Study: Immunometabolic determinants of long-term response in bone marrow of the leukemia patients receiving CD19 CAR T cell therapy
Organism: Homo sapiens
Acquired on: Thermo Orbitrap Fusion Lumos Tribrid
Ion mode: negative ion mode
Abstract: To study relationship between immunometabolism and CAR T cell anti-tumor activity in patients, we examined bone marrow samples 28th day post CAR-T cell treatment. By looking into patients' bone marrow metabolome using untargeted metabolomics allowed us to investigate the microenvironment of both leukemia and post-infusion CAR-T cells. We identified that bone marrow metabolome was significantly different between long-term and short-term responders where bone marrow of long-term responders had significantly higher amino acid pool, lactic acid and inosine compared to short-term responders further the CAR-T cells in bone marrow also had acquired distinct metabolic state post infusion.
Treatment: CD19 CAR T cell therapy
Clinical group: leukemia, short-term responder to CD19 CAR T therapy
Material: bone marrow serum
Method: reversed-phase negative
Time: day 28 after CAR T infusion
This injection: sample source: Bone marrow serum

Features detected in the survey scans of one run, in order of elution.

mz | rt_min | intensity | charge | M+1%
312.0571 | 5.87 | 9.8e5 | 1 | 11
303.0413 | 5.87 | 4.8e5 | - | -
179.0575 | 5.87 | 3.2e5 | - | -
380.0443 | 5.87 | 3.0e5 | - | -
304.0489 | 5.87 | 2.1e5 | - | -
683.2535 | 5.87 | 1.7e5 | - | -
266.0513 | 5.87 | 1.7e5 | - | -
558.7288 | 5.88 | 3.3e5 | 2 | 49
249.0381 | 5.88 | 2.3e5 | - | -
135.0452 | 5.88 | 1.8e5 | - | -
158.1188 | 5.88 | 1.6e5 | - | -
188.9864 | 5.89 | 7.1e5 | 1 | 9
206.9727 | 5.90 | 6.6e5 | - | -
162.8392 | 5.91 | 6.2e5 | - | -
320.1717 | 5.91 | 2.3e5 | 1 | 14
355.0719 | 5.92 | 4.0e5 | - | -
259.1299 | 5.92 | 2.7e5 | - | -
190.9047 | 5.92 | 1.7e5 | - | -
160.8422 | 5.94 | 6.4e5 | - | -
157.0507 | 5.94 | 3.2e5 | - | -
411.1274 | 5.96 | 2.5e5 | - | -
222.0773 | 5.99 | 3.6e5 | - | -
753.3945 | 6.00 | 1.3e6 | 1 | 42
522.1845 | 6.00 | 5.6e5 | 1 | 30
143.0714 | 6.00 | 2.6e5 | - | -
941.9284 | 6.00 | 2.5e5 | 2 | 105
187.0613 | 6.00 | 1.8e5 | - | -
609.2169 | 6.01 | 2.1e5 | - | -
281.1118 | 6.02 | 2.3e5 | - | -
465.1631 | 6.02 | 1.7e5 | - | -
166.1325 | 6.04 | 7.9e5 | 1 | 8
903.4696 | 6.05 | 2.2e5 | 1 | 42
319.1037 | 6.05 | 2.1e5 | - | -
170.8710 | 6.05 | 1.7e5 | - | -
164.8362 | 6.06 | 1.9e5 | - | -
158.0823 | 6.06 | 3.6e5 | - | -
190.0544 | 6.06 | 2.9e5 | - | -
724.2438 | 6.08 | 6.1e5 | 1 | 31
334.9115 | 6.08 | 2.6e5 | - | -
224.1380 | 6.11 | 3.1e5 | - | -
470.0877 | 6.13 | 1.3e6 | 1 | 20
170.8334 | 6.13 | 1.9e5 | - | -
142.0663 | 6.15 | 2.6e5 | - | -
186.0561 | 6.15 | 1.9e5 | - | -
293.1145 | 6.15 | 7.7e5 | 1 | 14
268.0397 | 6.15 | 3.1e5 | - | -
207.8368 | 6.15 | 2.9e5 | - | -
197.8081 | 6.15 | 2.5e5 | - | -
138.0561 | 6.15 | 2.4e5 | - | -
328.1516 | 6.16 | 4.8e5 | - | -
315.8641 | 6.16 | 2.7e5 | - | -
334.0637 | 6.16 | 2.0e5 | - | -
309.1194 | 6.19 | 3.6e5 | - | -
258.0441 | 6.19 | 3.0e5 | - | -
190.9285 | 6.22 | 5.4e5 | - | -
146.9386 | 6.22 | 4.7e5 | - | -
205.8397 | 6.22 | 2.8e5 | - | -
612.3008 | 6.22 | 2.2e5 | - | -
256.9551 | 6.23 | 3.4e5 | - | -
998.4402 | 6.23 | 2.6e5 | 2 | 110
371.0984 | 6.23 | 1.9e5 | - | -
245.1031 | 6.23 | 1.8e5 | 1 | 12
296.0712 | 6.25 | 1.9e5 | - | -
550.2156 | 6.28 | 2.6e5 | - | -
1075.5171 | 6.29 | 2.7e5 | 1 | 59
612.7680 | 6.32 | 5.3e5 | 2 | 77
1204.5598 | 6.32 | 3.9e5 | 1 | 55
632.7411 | 6.32 | 1.7e5 | - | -
172.9914 | 6.33 | 1.0e6 | 1 | 7
684.7949 | 6.33 | 5.2e5 | 2 | 75
777.8264 | 6.34 | 1.1e6 | 2 | 73
641.2790 | 6.34 | 6.7e5 | 2 | 53
1018.4966 | 6.34 | 4.7e5 | 1 | 49
1261.5812 | 6.34 | 2.9e5 | 1 | 60
661.2526 | 6.34 | 1.7e5 | 2 | 76
165.0194 | 6.35 | 7.1e5 | 1 | 10
797.8002 | 6.35 | 4.3e5 | 2 | 75
793.2916 | 6.35 | 2.6e5 | 2 | 115
788.8175 | 6.35 | 2.1e5 | 2 | 84
353.1454 | 6.36 | 8.5e5 | 1 | 16
720.2710 | 6.36 | 7.6e5 | 1 | 35
171.0122 | 6.36 | 7.2e5 | - | -
619.2234 | 6.36 | 6.1e5 | 1 | 29
159.0663 | 6.36 | 5.5e5 | - | -
289.0025 | 6.37 | 3.4e5 | - | -
363.1199 | 6.37 | 2.3e5 | - | -
332.1254 | 6.37 | 2.0e5 | - | -
178.0510 | 6.38 | 1.2e6 | 1 | 10
1112.4955 | 6.39 | 1.2e6 | 2 | 119
197.0432 | 6.39 | 1.1e6 | 1 | 8
282.9937 | 6.39 | 9.2e5 | 1 | 10
319.9838 | 6.39 | 5.1e5 | 1 | 9
281.1006 | 6.39 | 4.6e5 | - | -
259.0136 | 6.39 | 3.6e5 | - | -
187.0144 | 6.39 | 2.3e5 | - | -
369.0826 | 6.39 | 2.2e5 | - | -
178.2975 | 6.39 | 2.2e5 | - | -
274.9859 | 6.39 | 2.0e5 | - | -
750.2914 | 6.40 | 1.0e6 | 2 | 55
151.0708 | 6.40 | 7.8e5 | - | -
